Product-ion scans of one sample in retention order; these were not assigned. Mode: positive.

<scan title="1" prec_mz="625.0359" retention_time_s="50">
<mz_values>331.9558 351.9606 353.9555 393.9717 413.9767 415.9742 455.9888 475.9939 477.9900 540.0056 541.0121 558.0165 622.0285 623.0309</mz_values>
<intensity_values>0.015 0.011 0.010 0.025 0.019 0.019 0.025 0.025 0.052 0.133 0.013 0.039 1.000 0.182</intensity_values>
</scan>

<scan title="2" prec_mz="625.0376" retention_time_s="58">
<mz_values>289.9433 331.9543 351.9615 393.9720 413.9785 415.9721 455.9898 475.9944 477.9901 540.0068 541.0087 558.0156 622.0289 623.0329</mz_values>
<intensity_values>0.010 0.010 0.011 0.026 0.014 0.020 0.022 0.029 0.041 0.125 0.016 0.036 1.000 0.175</intensity_values>
</scan>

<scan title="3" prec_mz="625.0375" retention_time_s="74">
<mz_values>289.9426 351.9621 393.9717 413.9781 415.9734 455.9882 475.9948 477.9911 540.0078 541.0110 558.0178 622.0297 623.0319</mz_values>
<intensity_values>0.010 0.011 0.027 0.019 0.019 0.028 0.023 0.049 0.122 0.017 0.034 1.000 0.191</intensity_values>
</scan>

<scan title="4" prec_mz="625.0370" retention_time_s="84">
<mz_values>331.9535 393.9710 413.9793 415.9720 455.9879 475.9940 477.9913 540.0064 541.0099 558.0165 622.0284 623.0326</mz_values>
<intensity_values>0.018 0.024 0.017 0.019 0.023 0.032 0.044 0.125 0.019 0.043 1.000 0.190</intensity_values>
</scan>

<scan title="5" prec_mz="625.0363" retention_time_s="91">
<mz_values>331.9559 351.9609 393.9695 413.9765 415.9728 455.9883 475.9936 477.9886 540.0062 541.0096 558.0166 622.0289 623.0325</mz_values>
<intensity_values>0.010 0.010 0.020 0.016 0.018 0.021 0.026 0.041 0.116 0.015 0.038 1.000 0.189</intensity_values>
</scan>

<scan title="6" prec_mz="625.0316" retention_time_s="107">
<mz_values>331.9541 393.9697 413.9779 415.9718 455.9854 475.9924 477.9890 540.0067 541.0091 558.0175 622.0289 623.0318</mz_values>
<intensity_values>0.013 0.027 0.018 0.018 0.024 0.020 0.048 0.132 0.019 0.043 1.000 0.194</intensity_values>
</scan>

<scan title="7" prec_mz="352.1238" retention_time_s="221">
<mz_values>145.0759 146.0796 163.0359 165.0493 171.0554 178.0423 185.1759 188.0789 189.0918 275.0705 305.0848</mz_values>
<intensity_values>1.000 0.115 0.079 0.086 0.169 0.042 0.024 0.052 0.024 0.043 0.020</intensity_values>
</scan>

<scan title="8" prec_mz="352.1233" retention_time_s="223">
<mz_values>118.0618 145.0749 146.0585 146.0765 149.0112 163.0312 165.0494 171.0557 178.0410 188.0803</mz_values>
<intensity_values>0.033 1.000 0.074 0.132 0.052 0.060 0.172 0.083 0.034 0.042</intensity_values>
</scan>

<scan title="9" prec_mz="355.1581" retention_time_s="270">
<mz_values>118.0655 131.0025 148.0750 149.0839 149.1087 163.0307 163.1242 164.0316 164.0975 164.1300 165.0490 173.0948 174.0923 175.0941 188.0410 189.0487 191.0633 191.1182 192.1247 193.1291 196.1214 233.1055 290.0750 292.0923 293.0986 331.2166 355.1570</mz_values>
<intensity_values>0.031 0.033 0.033 0.056 0.035 0.268 0.110 0.037 0.139 0.387 0.080 0.027 0.186 0.047 0.035 0.135 0.058 1.000 0.669 0.051 0.165 0.043 0.032 0.050 0.030 0.034 0.066</intensity_values>
</scan>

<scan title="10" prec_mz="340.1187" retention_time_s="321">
<mz_values>91.0557 137.0983 139.0737 180.0357 206.0600 207.0643 223.0600 234.0549 235.0586 238.0850 248.0705 251.0614 266.0809 267.0833 284.0925 285.0982 312.0861 340.1181</mz_values>
<intensity_values>0.046 0.053 0.048 0.252 0.839 0.127 0.047 1.000 0.095 0.061 0.048 0.059 0.396 0.079 0.474 0.087 0.065 0.158</intensity_values>
</scan>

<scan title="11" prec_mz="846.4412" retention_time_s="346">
<mz_values>119.0849 120.0883 135.0801 281.1384 300.1110 367.1468 415.2115 416.2161 437.1940 438.1968</mz_values>
<intensity_values>0.147 0.014 0.059 0.042 0.016 0.012 0.134 0.034 1.000 0.075</intensity_values>
</scan>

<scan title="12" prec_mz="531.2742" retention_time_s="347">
<mz_values>91.0544 111.0426 119.0850 120.0886 129.0550 133.0650 135.0788 149.0583 211.0964 263.1274 437.1914 438.1950</mz_values>
<intensity_values>0.031 0.033 1.000 0.130 0.028 0.206 0.041 0.023 0.026 0.068 0.194 0.063</intensity_values>
</scan>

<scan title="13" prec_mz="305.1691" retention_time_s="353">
<mz_values>81.0696 107.0747 124.9899 132.0681 133.0777 163.0316 164.0400 165.0472 166.0464 167.0414 248.0432 302.3128 303.3065 305.1693</mz_values>
<intensity_values>0.022 0.048 0.018 0.020 0.023 0.053 0.908 1.000 0.103 0.042 0.020 0.018 0.037 0.281</intensity_values>
</scan>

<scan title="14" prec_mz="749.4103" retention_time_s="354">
<mz_values>137.0583 193.0896 221.1163 437.1960 438.2001 749.4115</mz_values>
<intensity_values>0.044 0.041 0.051 1.000 0.126 0.483</intensity_values>
</scan>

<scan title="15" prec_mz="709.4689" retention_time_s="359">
<mz_values>437.1921 706.3751 709.4715</mz_values>
<intensity_values>0.137 0.041 1.000</intensity_values>
</scan>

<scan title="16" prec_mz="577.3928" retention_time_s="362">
<mz_values>123.0818 139.0077 391.1406 407.2572 577.3931</mz_values>
<intensity_values>0.052 0.049 0.040 0.039 1.000</intensity_values>
</scan>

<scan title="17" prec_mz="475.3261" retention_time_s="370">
<mz_values>123.0399 165.0496 197.0807 293.2111 405.1590 475.3228</mz_values>
<intensity_values>0.085 0.094 0.063 0.074 0.055 1.000</intensity_values>
</scan>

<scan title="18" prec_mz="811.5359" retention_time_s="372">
<mz_values>164.9185 497.2607 811.5413</mz_values>
<intensity_values>0.034 0.035 1.000</intensity_values>
</scan>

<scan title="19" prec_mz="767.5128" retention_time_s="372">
<mz_values>197.0787 237.1112 437.1973 767.5120</mz_values>
<intensity_values>0.040 0.034 0.042 1.000</intensity_values>
</scan>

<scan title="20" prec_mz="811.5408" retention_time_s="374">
<mz_values>123.0424 393.1897 656.3276 811.5386</mz_values>
<intensity_values>0.039 0.044 0.038 1.000</intensity_values>
</scan>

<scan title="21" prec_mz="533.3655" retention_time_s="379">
<mz_values>89.0579 121.0645 123.0397 181.0872 403.1410 531.3102 533.3666</mz_values>
<intensity_values>0.029 0.022 0.021 0.023 0.021 0.070 1.000</intensity_values>
</scan>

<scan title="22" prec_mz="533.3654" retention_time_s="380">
<mz_values>99.0411 123.0422 131.1079 181.0869 197.0784 531.3319 533.3676</mz_values>
<intensity_values>0.023 0.042 0.023 0.027 0.023 0.047 1.000</intensity_values>
</scan>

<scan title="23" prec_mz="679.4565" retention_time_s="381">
<mz_values>123.0807 131.0859 679.4611</mz_values>
<intensity_values>0.069 0.049 1.000</intensity_values>
</scan>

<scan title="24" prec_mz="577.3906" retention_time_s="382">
<mz_values>133.0845 172.1094 261.0682 357.1481 575.3430 577.3943</mz_values>
<intensity_values>0.036 0.035 0.036 0.035 0.141 1.000</intensity_values>
</scan>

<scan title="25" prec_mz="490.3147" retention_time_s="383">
<mz_values>171.0313 191.0288 197.0768 345.2081 387.1497 405.1599 426.1372 431.2798 444.1371 487.3010 490.3159</mz_values>
<intensity_values>0.116 0.121 0.114 0.113 0.137 0.121 0.111 0.143 0.117 0.127 1.000</intensity_values>
</scan>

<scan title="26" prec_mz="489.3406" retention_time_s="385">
<mz_values>405.1626 487.3101 487.8113 489.3387</mz_values>
<intensity_values>0.051 0.036 0.032 1.000</intensity_values>
</scan>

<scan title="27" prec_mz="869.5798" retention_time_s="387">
<mz_values>869.4340 869.5857</mz_values>
<intensity_values>0.032 1.000</intensity_values>
</scan>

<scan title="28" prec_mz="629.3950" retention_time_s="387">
<mz_values>89.0580 105.0539 139.0030 145.1201 269.1382 283.1133 357.1423 626.3846 629.3994</mz_values>
<intensity_values>0.113 0.058 0.051 0.062 0.054 0.068 0.072 0.058 1.000</intensity_values>
</scan>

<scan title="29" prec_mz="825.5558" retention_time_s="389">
<mz_values>825.5563</mz_values>
<intensity_values>1.000</intensity_values>
</scan>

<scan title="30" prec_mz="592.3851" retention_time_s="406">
<mz_values>103.0744 105.0702 133.0850 163.0729 181.0828 237.1084 251.1258 295.1555 323.1463 371.1662 589.3745 592.3799</mz_values>
<intensity_values>0.065 0.049 0.056 0.040 0.035 0.037 0.044 0.048 0.043 0.031 0.047 1.000</intensity_values>
</scan>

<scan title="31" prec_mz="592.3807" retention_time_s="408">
<mz_values>123.0417 133.0849 153.0580 197.1266 237.1097 253.1223 317.2090 369.1907 432.2082 592.3832</mz_values>
<intensity_values>0.061 0.066 0.048 0.040 0.036 0.040 0.079 0.043 0.038 1.000</intensity_values>
</scan>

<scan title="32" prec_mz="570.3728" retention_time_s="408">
<mz_values>89.0608 111.0783 133.0872 165.0522 181.0829 195.1006 339.1897 371.1649 570.3654</mz_values>
<intensity_values>0.061 0.040 0.069 0.046 0.049 0.043 0.053 0.072 1.000</intensity_values>
</scan>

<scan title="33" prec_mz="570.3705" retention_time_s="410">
<mz_values>89.0589 121.0629 123.0421 133.0866 137.0552 137.1009 147.1052 179.1055 197.0788 237.1119 295.1549 509.2776 570.3668</mz_values>
<intensity_values>0.050 0.046 0.045 0.074 0.047 0.035 0.052 0.046 0.042 0.108 0.040 0.035 1.000</intensity_values>
</scan>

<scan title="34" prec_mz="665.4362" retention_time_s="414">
<mz_values>121.0633 137.0613 327.1825 371.1652 662.4196 663.4357 665.4310</mz_values>
<intensity_values>0.069 0.049 0.048 0.076 0.072 0.082 1.000</intensity_values>
</scan>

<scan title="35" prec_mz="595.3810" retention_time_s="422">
<mz_values>165.0476 171.0638 179.0662 209.0795 237.1069 251.1323 271.1631 323.1498 364.2805 365.2981 375.2001 403.1948 509.2706 593.2914 595.3818</mz_values>
<intensity_values>0.024 0.013 0.016 0.022 0.014 0.016 0.013 0.014 0.019 0.014 0.012 0.013 0.014 0.013 1.000</intensity_values>
</scan>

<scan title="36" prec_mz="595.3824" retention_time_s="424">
<mz_values>171.0637 179.1031 181.0858 251.1227 291.1190 293.1367 592.3857 593.0391 593.3779 595.3816</mz_values>
<intensity_values>0.014 0.013 0.023 0.017 0.014 0.016 0.012 0.019 0.012 1.000</intensity_values>
</scan>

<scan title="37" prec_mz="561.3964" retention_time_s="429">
<mz_values>139.0072 293.1725 385.1786 431.1805 457.1939 513.2610 514.2466 541.2551 561.3976</mz_values>
<intensity_values>0.021 0.026 0.076 0.028 0.039 0.087 0.020 0.029 1.000</intensity_values>
</scan>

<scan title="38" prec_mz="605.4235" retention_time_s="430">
<mz_values>123.0426 605.4244</mz_values>
<intensity_values>0.089 1.000</intensity_values>
</scan>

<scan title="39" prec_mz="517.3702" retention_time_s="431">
<mz_values>123.0797 161.0177 181.0854 195.1031 223.0967 321.2387 517.3712</mz_values>
<intensity_values>0.044 0.034 0.056 0.032 0.031 0.031 1.000</intensity_values>
</scan>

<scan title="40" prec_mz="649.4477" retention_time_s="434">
<mz_values>161.0973 195.0964 247.1956 321.0930 345.2346 649.4512</mz_values>
<intensity_values>0.035 0.049 0.037 0.033 0.064 1.000</intensity_values>
</scan>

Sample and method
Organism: Ceratotherium simum simum
Acquired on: maXis
Study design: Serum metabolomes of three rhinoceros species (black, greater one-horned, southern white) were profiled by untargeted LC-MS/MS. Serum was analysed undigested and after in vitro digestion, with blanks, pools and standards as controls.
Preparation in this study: Serum extracted with methanol; C18 reversed-phase UHPLC on Bruker maXis Q-TOF, positive mode LC-MS/MS.
This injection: treatment: digested; material: serum; extract: methanol
Title: SD Zoo - Rhino serum - 2020
Keywords: Rhino, serum metabolome
Repository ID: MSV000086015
